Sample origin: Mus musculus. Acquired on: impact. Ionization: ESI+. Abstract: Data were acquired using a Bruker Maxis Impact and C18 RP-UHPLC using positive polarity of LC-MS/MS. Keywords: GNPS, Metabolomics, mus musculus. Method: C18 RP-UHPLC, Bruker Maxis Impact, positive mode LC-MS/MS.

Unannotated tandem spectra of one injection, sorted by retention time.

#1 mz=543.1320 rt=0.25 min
m/z;intensity
185.9566;35
201.9327;178
363.9854;74
365.1048;999
366.1082;115
543.1312;549

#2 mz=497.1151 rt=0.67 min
m/z;intensity
84.0441;34
130.0314;35
130.0492;65
136.0607;999
137.0650;86
159.0579;59
177.0319;176
184.0959;62
231.0426;103
259.1049;43
261.1250;155
293.0943;86
334.1266;32
335.0811;30
341.0912;37
348.0701;138
428.0376;86
437.1520;111
438.1514;36
464.1247;31

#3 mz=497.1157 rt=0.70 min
m/z;intensity
130.0519;74
136.0611;999
137.0636;52
142.0859;60
155.0433;33
159.0592;39
177.0325;150
184.0955;63
209.0042;34
231.0435;73
261.1237;88
293.0955;94
306.0759;33
334.1240;38
341.0956;31
348.0689;164
428.0374;81
437.1524;183
438.1482;41

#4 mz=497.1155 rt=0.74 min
m/z;intensity
130.0498;75
136.0609;999
137.0629;58
142.0874;42
159.0576;39
177.0322;162
231.0428;59
259.1102;38
261.1256;59
293.0966;79
334.1239;31
335.0835;39
348.0688;102
428.0345;70
437.1521;143
438.1527;37

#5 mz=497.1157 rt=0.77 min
m/z;intensity
130.0485;70
136.0614;999
137.0630;83
142.0841;38
159.0576;41
177.0329;126
184.0974;40
231.0417;50
259.1131;39
261.1244;63
288.0657;37
292.0908;34
293.0975;68
335.0832;46
348.0693;131
428.0372;59
437.1513;140
438.1549;46

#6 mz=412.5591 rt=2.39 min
m/z;intensity
132.0809;46
136.0610;999
136.9280;50
154.9400;63
172.9518;61
299.0444;113
335.0644;116
341.0524;41
359.0640;51
360.9933;41
379.0164;78
397.0211;129

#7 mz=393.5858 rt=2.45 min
m/z;intensity
98.9826;35
136.0614;999
137.0626;111
172.0870;71
178.0709;99
184.0944;30
198.0638;41
216.0253;39
216.0733;65
224.1222;34
232.0832;60
243.0876;198
250.0929;39
323.1119;35
334.0968;32
341.1245;129
359.1334;98

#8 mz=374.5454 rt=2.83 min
m/z;intensity
129.1017;38
130.0661;38
169.1302;30
172.0870;174
198.0669;51
200.0823;63
216.0741;79
243.0867;999
244.0910;79

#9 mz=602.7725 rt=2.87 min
m/z;intensity
84.0820;155
110.0712;330
129.1016;999
130.1046;112
136.0748;133
159.0905;102
195.1102;76
197.1005;88
225.0964;176
240.1340;123
242.1468;85
244.1089;81
270.1188;444
296.1328;117
353.1814;208
357.1501;211
371.1949;287
428.1885;129
546.2484;128
546.7498;96
591.2504;70
602.7736;289

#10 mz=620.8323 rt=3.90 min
m/z;intensity
289.9429;40
290.9273;31
291.9376;34
329.9574;33
331.9525;83
333.9477;45
351.9587;60
353.9547;44
393.9702;164
413.9755;116
415.9713;147
455.9852;133
457.9840;61
475.9941;185
477.9900;327
478.9930;40
540.0057;999
541.0090;94
558.0158;310
559.0222;47

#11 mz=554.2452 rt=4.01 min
m/z;intensity
133.0829;46
518.2266;75
519.2267;47
536.2362;238
537.2395;39
554.2457;999

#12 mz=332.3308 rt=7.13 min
m/z;intensity
81.0693;62
91.0546;524
92.0579;48
95.0851;70
240.2686;999
241.2693;108
332.3323;752

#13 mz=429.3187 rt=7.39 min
m/z;intensity
109.1003;47
165.0904;910
166.0939;85
311.2884;91
337.2060;84
339.2144;48
353.1779;48
355.2127;216
371.1888;179
373.2291;115
429.3154;999

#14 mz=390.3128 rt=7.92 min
m/z;intensity
81.0454;264
95.0839;180
119.0868;121
122.0711;999
123.0779;469
124.0866;445
268.2968;351
319.3004;147
331.3094;232
336.3270;124
372.3364;237
373.3318;139

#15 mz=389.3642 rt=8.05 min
m/z;intensity
122.0716;223
124.0874;60
331.3088;174
332.3162;60
343.1942;296
361.2007;55
389.3633;999

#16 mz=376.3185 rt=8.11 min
m/z;intensity
176.9856;48
333.1514;66
334.1621;48
335.1675;172
337.2021;151
376.3187;999

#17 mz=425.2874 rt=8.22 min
m/z;intensity
325.2184;165
425.2875;999

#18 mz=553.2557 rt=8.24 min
m/z;intensity
267.1930;29
419.1801;53
550.6236;120
551.3546;88
551.6293;72
553.2565;999

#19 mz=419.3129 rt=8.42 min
m/z;intensity
313.2043;179
314.2063;47
331.2131;252
375.1893;55
419.3125;999

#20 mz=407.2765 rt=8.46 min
m/z;intensity
81.0184;122
94.0259;251
108.0425;118
122.0577;72
136.0717;174
137.0777;36
138.0505;51
150.0883;298
151.0960;33
164.1044;273
178.1194;373
192.1351;129
194.1155;37
206.1523;243
221.1722;101
236.1619;57
248.1620;55
250.1772;999
251.1788;190
266.1718;73
391.3581;30
407.2729;33

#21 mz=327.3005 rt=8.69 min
m/z;intensity
284.2944;999
285.2984;125

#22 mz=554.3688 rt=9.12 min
m/z;intensity
111.0436;45
291.1916;56
501.4268;50
551.3178;175
551.6337;390
552.3247;77
552.4126;47
552.6353;68
554.3718;999

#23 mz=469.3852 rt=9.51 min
m/z;intensity
95.0818;26
135.1160;33
431.3887;51
466.5335;113
467.5413;55
469.3866;999

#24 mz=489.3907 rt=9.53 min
m/z;intensity
319.1433;101
375.2075;159
376.2168;64
455.3487;105
486.4005;55
487.3741;67
487.4161;87
489.3924;999
